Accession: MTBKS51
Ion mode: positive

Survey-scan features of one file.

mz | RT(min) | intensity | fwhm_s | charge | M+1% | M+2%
730.581 | 17.77 | 6.0e1 | 8 | - | - | -
511.395 | 17.77 | 5.1e1 | 4 | - | - | -
611.183 | 17.77 | 4.1e1 | 4 | - | - | -
352.308 | 17.77 | 3.9e1 | 4 | - | - | -
491.428 | 17.78 | 1.2e2 | 4 | - | - | -
480.436 | 17.78 | 1.2e2 | 8 | - | - | -
507.463 | 17.78 | 1.2e2 | 3 | - | - | -
466.424 | 17.78 | 1.1e2 | 6 | - | - | -
506.455 | 17.78 | 1.1e2 | 14 | - | - | -
513.420 | 17.78 | 1.1e2 | 8 | - | - | -
499.405 | 17.78 | 1.1e2 | 20 | - | - | -
453.405 | 17.78 | 1.1e2 | 20 | - | - | -
478.427 | 17.78 | 1.1e2 | 9 | - | - | -
421.352 | 17.78 | 1.1e2 | 7 | - | - | -
626.550 | 17.78 | 9.8e1 | 4 | - | - | -
540.444 | 17.78 | 9.4e1 | 7 | - | - | -
554.562 | 17.78 | 8.4e1 | 4 | - | - | -
393.319 | 17.78 | 7.9e1 | 14 | - | - | -
696.618 | 17.78 | 7.7e1 | 2 | - | - | -
450.395 | 17.78 | 7.5e1 | 6 | - | - | -
446.341 | 17.78 | 6.9e1 | 5 | - | - | -
702.685 | 17.78 | 6.0e1 | 10 | - | - | -
790.598 | 17.78 | 5.0e1 | 5 | - | - | -
777.599 | 17.78 | 3.7e1 | 5 | - | - | -
173.080 | 17.78 | 3.4e1 | 4 | - | - | -
532.473 | 17.78 | 1.2e2 | 8 | - | - | -
597.505 | 17.78 | 1.2e2 | 7 | - | - | -
335.279 | 17.79 | 1.0e2 | 9 | - | - | -
706.586 | 17.80 | 5.7e1 | 4 | - | - | -
445.798 | 17.81 | 1.1e2 | 3 | - | - | -
463.814 | 17.81 | 8.9e1 | 3 | - | - | -
375.793 | 17.82 | 6.3e1 | 2 | - | - | -
201.979 | 17.83 | 9.0e1 | 4 | - | - | -
165.988 | 17.83 | 7.9e1 | 8 | - | - | -
454.784 | 17.83 | 7.2e1 | 2 | - | - | -
137.969 | 17.83 | 6.3e1 | 5 | - | - | -
112.961 | 17.86 | 5.0e1 | 4 | - | - | -
253.839 | 17.86 | 4.5e1 | 5 | - | - | -
267.835 | 17.86 | 3.9e1 | 3 | - | - | -
130.010 | 17.87 | 1.1e2 | 9 | - | - | -
156.974 | 17.87 | 8.2e1 | 4 | - | - | -
254.916 | 17.87 | 3.3e1 | 5 | - | - | -
326.883 | 17.88 | 5.1e1 | 4 | - | - | -
305.878 | 17.89 | 7.3e1 | 4 | - | - | -
271.886 | 17.89 | 6.4e1 | 7 | - | - | -
307.871 | 17.89 | 5.0e1 | 5 | - | - | -
187.963 | 17.89 | 3.4e1 | 6 | - | - | -
171.994 | 17.89 | 1.2e2 | 13 | - | - | -
291.861 | 17.89 | 5.0e1 | 5 | - | - | -
330.880 | 17.89 | 4.8e1 | 5 | - | - | -
421.802 | 17.89 | 4.0e1 | 5 | - | - | -
129.959 | 17.89 | 3.9e1 | 3 | - | - | -
132.961 | 17.89 | 3.3e1 | 4 | - | - | -
138.997 | 17.90 | 5.6e1 | 8 | - | - | -
153.000 | 17.90 | 5.5e1 | 15 | - | - | -
314.886 | 17.90 | 3.4e1 | 7 | - | - | -
156.973 | 17.91 | 1.1e2 | 7 | - | - | -
127.968 | 17.91 | 3.4e1 | 14 | - | - | -
169.980 | 17.92 | 1.1e2 | 13 | - | - | -
125.961 | 17.92 | 7.9e1 | 10 | - | - | -
184.986 | 17.92 | 7.7e1 | 12 | - | - | -
183.986 | 17.92 | 7.0e1 | 5 | - | - | -
110.521 | 17.92 | 6.8e1 | 14 | - | - | -
247.946 | 17.92 | 6.0e1 | 17 | - | - | -
140.962 | 17.92 | 5.5e1 | 6 | - | - | -
481.722 | 17.92 | 3.3e1 | 5 | - | - | -
143.044 | 17.92 | 3.1e1 | 16 | - | - | -
146.980 | 17.93 | 4.6e1 | 10 | - | - | -
114.968 | 17.94 | 1.2e2 | 21 | - | - | -
298.886 | 17.94 | 5.4e1 | 8 | - | - | -
375.798 | 17.94 | 3.8e1 | 4 | - | - | -
275.885 | 17.94 | 1.1e2 | 8 | - | - | -
304.889 | 17.94 | 9.5e1 | 6 | - | - | -
288.895 | 17.94 | 5.2e1 | 4 | - | - | -
199.986 | 17.94 | 4.5e1 | 7 | - | - | -
200.998 | 17.94 | 4.3e1 | 3 | - | - | -
109.021 | 17.94 | 4.0e1 | 12 | - | - | -
147.971 | 17.95 | 9.5e1 | 15 | - | - | -
254.861 | 17.95 | 8.1e1 | 8 | - | - | -
453.781 | 17.95 | 6.0e1 | 6 | - | - | -
408.787 | 17.96 | 1.1e2 | 10 | - | - | -
275.889 | 17.96 | 1.0e2 | 14 | - | - | -
155.990 | 17.96 | 6.5e1 | 7 | - | - | -
480.720 | 17.96 | 6.1e1 | 15 | - | - | -
192.983 | 17.96 | 4.2e1 | 4 | - | - | -
597.649 | 17.96 | 3.5e1 | 11 | - | - | -
371.792 | 17.97 | 5.2e1 | 8 | - | - | -
271.893 | 17.98 | 4.6e1 | 10 | - | - | -
259.891 | 17.99 | 1.1e2 | 16 | - | - | -
509.721 | 17.99 | 5.1e1 | 11 | - | - | -
183.991 | 18.00 | 5.4e1 | 9 | - | - | -
247.942 | 18.02 | 6.3e1 | 4 | - | - | -
126.968 | 18.02 | 4.8e1 | 9 | - | - | -
199.991 | 18.02 | 3.2e1 | 5 | - | - | -
408.786 | 18.03 | 9.5e1 | 7 | - | - | -
480.728 | 18.03 | 5.7e1 | 5 | - | - | -
254.859 | 18.03 | 5.5e1 | 9 | - | - | -
112.961 | 18.03 | 4.5e1 | 14 | - | - | -
129.958 | 18.03 | 3.2e1 | 6 | - | - | -
156.971 | 18.04 | 5.8e1 | 3 | - | - | -
102.015 | 18.04 | 5.3e1 | 21 | - | - | -
305.893 | 18.04 | 4.4e1 | 5 | - | - | -
200.998 | 18.04 | 3.9e1 | 5 | - | - | -
481.725 | 18.04 | 3.2e1 | 4 | - | - | -
276.898 | 18.05 | 6.2e1 | 14 | - | - | -
143.963 | 18.05 | 6.7e1 | 20 | - | - | -
318.795 | 18.05 | 6.3e1 | 16 | - | - | -
244.869 | 18.05 | 4.6e1 | 6 | - | - | -
200.994 | 18.05 | 3.5e1 | 7 | - | - | -
300.895 | 18.06 | 4.5e1 | 4 | - | - | -
145.933 | 18.06 | 4.2e1 | 10 | - | - | -
115.968 | 18.07 | 7.4e1 | 15 | - | - | -
295.882 | 18.08 | 8.6e1 | 4 | - | - | -
137.969 | 18.08 | 3.3e1 | 4 | - | - | -
260.881 | 18.10 | 3.6e1 | 5 | - | - | -
244.868 | 18.15 | 3.8e1 | 3 | - | - | -
318.792 | 18.18 | 3.5e1 | 6 | - | - | -
139.966 | 18.29 | 5.9e1 | 17 | - | - | -
258.886 | 18.41 | 6.2e1 | 12 | - | - | -
158.003 | 18.45 | 5.3e1 | 22 | - | - | -
142.960 | 18.49 | 4.7e1 | 9 | - | - | -
182.980 | 18.50 | 4.9e1 | 3 | - | - | -
117.936 | 18.54 | 4.6e1 | 12 | - | - | -
145.935 | 18.60 | 5.0e1 | 6 | - | - | -
146.939 | 18.60 | 4.0e1 | 16 | - | - | -
159.967 | 18.60 | 3.1e1 | 13 | - | - | -
143.961 | 18.67 | 6.9e1 | 37 | - | - | -
139.967 | 18.67 | 3.7e1 | 19 | - | - | -
145.931 | 18.71 | 4.7e1 | 28 | - | - | -
142.960 | 18.79 | 3.4e1 | 22 | - | - | -
246.863 | 18.82 | 3.3e1 | 7 | - | - | -
145.934 | 18.91 | 5.7e1 | 10 | - | - | -
146.939 | 18.91 | 5.0e1 | 32 | - | - | -
186.958 | 18.93 | 3.3e1 | 5 | - | - | -
143.961 | 19.10 | 5.3e1 | 34 | - | - | -
145.937 | 19.16 | 5.5e1 | 5 | - | - | -
163.942 | 19.17 | 3.6e1 | 14 | - | - | -
186.958 | 19.20 | 3.2e1 | 8 | - | - | -
145.931 | 19.37 | 5.6e1 | 15 | - | - | -
146.939 | 19.42 | 4.4e1 | 16 | - | - | -
